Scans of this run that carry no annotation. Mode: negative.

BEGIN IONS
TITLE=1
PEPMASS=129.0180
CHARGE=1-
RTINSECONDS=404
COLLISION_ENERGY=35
59.0121 12
61.0689 10
68.0489 13
69.0330 14
69.0525 29
69.9067 11
73.0281 18
84.0103 12
85.0281 32
87.0437 100
87.0551 22
END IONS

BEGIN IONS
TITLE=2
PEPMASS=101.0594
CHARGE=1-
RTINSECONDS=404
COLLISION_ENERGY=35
52.2293 52
54.5106 57
59.0124 100
60.2903 54
63.5924 64
65.8720 52
74.0993 64
87.4782 58
END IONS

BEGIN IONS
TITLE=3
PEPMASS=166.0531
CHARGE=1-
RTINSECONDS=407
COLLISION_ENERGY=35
79.9559 36
80.9638 3
166.0531 100
END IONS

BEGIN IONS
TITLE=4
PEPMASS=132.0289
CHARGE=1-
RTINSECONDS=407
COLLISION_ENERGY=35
58.9655 1
67.0293 1
68.0492 3
69.0525 3
70.0559 100
73.0281 29
74.0230 2
75.0351 2
88.0390 4
91.0288 3
112.0387 3
132.0295 2
END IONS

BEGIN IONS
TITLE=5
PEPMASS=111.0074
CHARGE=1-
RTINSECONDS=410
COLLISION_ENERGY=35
57.0331 11
68.9943 63
69.0333 8
76.9689 4
84.0202 14
85.0281 100
94.9794 6
95.0126 4
END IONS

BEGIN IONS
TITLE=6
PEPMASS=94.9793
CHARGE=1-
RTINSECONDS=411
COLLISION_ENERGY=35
76.9687 100
94.9792 54
END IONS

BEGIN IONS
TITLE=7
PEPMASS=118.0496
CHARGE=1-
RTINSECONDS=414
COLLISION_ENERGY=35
72.0077 97
74.0234 100
89.0414 1
118.0497 43
END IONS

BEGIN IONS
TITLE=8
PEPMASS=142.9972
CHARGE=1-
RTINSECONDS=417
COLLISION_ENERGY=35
71.0125 100
71.0487 10
83.0127 10
83.0489 28
85.0092 6
87.0074 34
101.0595 48
103.9727 6
115.0022 51
END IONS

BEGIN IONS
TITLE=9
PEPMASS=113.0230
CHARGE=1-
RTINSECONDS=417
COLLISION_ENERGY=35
59.0124 25
71.0124 100
71.0488 75
86.0315 26
87.0074 60
END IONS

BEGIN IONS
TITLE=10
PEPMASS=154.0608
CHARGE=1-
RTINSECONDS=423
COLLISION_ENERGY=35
67.0288 2
72.0077 6
74.0234 1
80.0365 4
81.0444 5
93.0444 36
108.0554 6
109.0394 3
110.0709 14
118.0397 1
134.0348 1
136.0503 7
137.0342 34
151.0370 1
154.0608 100
END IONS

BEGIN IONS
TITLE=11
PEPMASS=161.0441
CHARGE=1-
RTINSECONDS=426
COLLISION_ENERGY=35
71.0125 18
78.9581 23
96.9649 100
101.0226 21
103.0024 59
119.0492 24
END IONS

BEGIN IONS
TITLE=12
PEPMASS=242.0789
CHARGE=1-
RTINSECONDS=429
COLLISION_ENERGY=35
51.0573 6
78.9576 100
93.9034 7
152.9948 16
153.9977 9
168.0417 32
169.0458 45
END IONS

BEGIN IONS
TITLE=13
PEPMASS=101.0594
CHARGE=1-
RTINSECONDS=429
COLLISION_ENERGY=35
53.2012 57
59.0127 100
61.7229 60
75.6006 56
END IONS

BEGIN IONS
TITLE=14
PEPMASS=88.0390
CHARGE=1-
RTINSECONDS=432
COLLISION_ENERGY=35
88.0390 100
END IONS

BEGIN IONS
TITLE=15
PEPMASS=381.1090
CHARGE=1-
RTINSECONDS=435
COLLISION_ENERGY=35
79.9558 4
124.0061 100
END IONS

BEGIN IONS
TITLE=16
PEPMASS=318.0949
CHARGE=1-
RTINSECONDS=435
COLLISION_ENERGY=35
60.9917 23
70.0245 1
78.9576 51
96.9682 11
122.9840 5
124.0060 7
124.9996 37
128.0343 5
143.0451 2
150.9796 2
152.9945 19
153.8526 2
155.0623 2
167.0101 3
171.0053 100
176.9404 2
181.0261 6
182.0579 11
197.0211 27
201.1986 2
226.0476 10
256.0941 3
257.0139 2
END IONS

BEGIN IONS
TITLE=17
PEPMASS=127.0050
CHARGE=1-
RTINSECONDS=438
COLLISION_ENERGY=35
57.0332 20
58.9925 100
63.0672 6
67.0174 50
68.9943 82
71.0125 12
73.0281 8
81.9505 6
83.0122 11
85.0281 18
85.0646 7
END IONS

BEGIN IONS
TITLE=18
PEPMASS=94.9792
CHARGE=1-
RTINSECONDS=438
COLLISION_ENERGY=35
76.9686 100
94.9792 55
END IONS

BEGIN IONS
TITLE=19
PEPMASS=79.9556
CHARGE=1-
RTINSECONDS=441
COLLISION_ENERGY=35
79.9560 100
END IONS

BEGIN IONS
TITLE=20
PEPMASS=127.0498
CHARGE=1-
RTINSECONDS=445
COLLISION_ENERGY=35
52.0444 5
57.0331 25
58.9924 100
59.0125 8
67.0175 55
68.9943 71
71.0124 11
72.9917 8
83.0124 14
85.0280 31
85.0645 8
99.0073 7
111.0448 13
120.1259 7
END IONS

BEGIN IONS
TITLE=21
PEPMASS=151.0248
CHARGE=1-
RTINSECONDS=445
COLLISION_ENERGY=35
63.9611 100
79.9559 31
85.9815 22
136.0152 88
END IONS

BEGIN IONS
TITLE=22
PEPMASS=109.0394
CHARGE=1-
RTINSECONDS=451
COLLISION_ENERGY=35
67.0176 7
67.0288 14
81.0328 7
83.0124 100
END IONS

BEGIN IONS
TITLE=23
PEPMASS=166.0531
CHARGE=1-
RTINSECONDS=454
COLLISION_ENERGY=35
79.9559 51
80.9637 14
106.9797 1
122.0316 1
136.0060 7
137.9855 1
166.0531 100
END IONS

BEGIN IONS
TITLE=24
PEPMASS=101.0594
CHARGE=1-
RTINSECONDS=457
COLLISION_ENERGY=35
55.1931 49
59.0125 100
68.0790 58
68.3852 54
72.7507 59
77.6051 69
90.4100 68
END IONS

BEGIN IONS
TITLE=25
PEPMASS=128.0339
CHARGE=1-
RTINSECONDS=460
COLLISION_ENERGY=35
57.9931 2
79.9561 7
82.0285 4
100.9863 3
128.0340 100
END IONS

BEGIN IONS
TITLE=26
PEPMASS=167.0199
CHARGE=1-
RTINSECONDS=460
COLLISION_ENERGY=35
68.9944 19
79.9560 100
80.9563 9
80.9638 62
81.9632 6
81.9679 1
106.9795 2
108.9280 1
108.9954 3
127.0498 3
136.0061 13
137.0098 23
138.9886 3
139.0249 1
150.0159 2
167.0204 69
END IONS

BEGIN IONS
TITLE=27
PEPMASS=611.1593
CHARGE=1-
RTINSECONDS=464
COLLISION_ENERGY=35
79.9555 2
80.9637 1
124.0061 3
166.0167 100
286.0596 5
END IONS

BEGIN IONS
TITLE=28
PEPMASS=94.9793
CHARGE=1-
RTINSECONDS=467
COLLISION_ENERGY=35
76.9687 100
94.9793 55
END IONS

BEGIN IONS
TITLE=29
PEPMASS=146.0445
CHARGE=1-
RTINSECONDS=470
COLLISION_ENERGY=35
102.0546 100
128.0339 52
146.0445 40
END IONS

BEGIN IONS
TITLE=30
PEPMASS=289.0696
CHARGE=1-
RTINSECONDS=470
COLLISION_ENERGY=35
79.9558 17
80.9638 18
81.9517 2
82.9598 3
124.0061 12
136.0063 4
137.0093 4
139.9921 1
166.0167 99
167.0201 14
168.0237 100
169.0144 9
END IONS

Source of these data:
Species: Mus musculus
Acquired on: Thermo Q Exactive Orbitrap
Preparation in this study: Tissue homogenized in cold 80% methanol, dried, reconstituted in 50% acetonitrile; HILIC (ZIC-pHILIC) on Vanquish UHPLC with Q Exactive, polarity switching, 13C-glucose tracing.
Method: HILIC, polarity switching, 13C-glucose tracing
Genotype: wild type
Material: placenta
This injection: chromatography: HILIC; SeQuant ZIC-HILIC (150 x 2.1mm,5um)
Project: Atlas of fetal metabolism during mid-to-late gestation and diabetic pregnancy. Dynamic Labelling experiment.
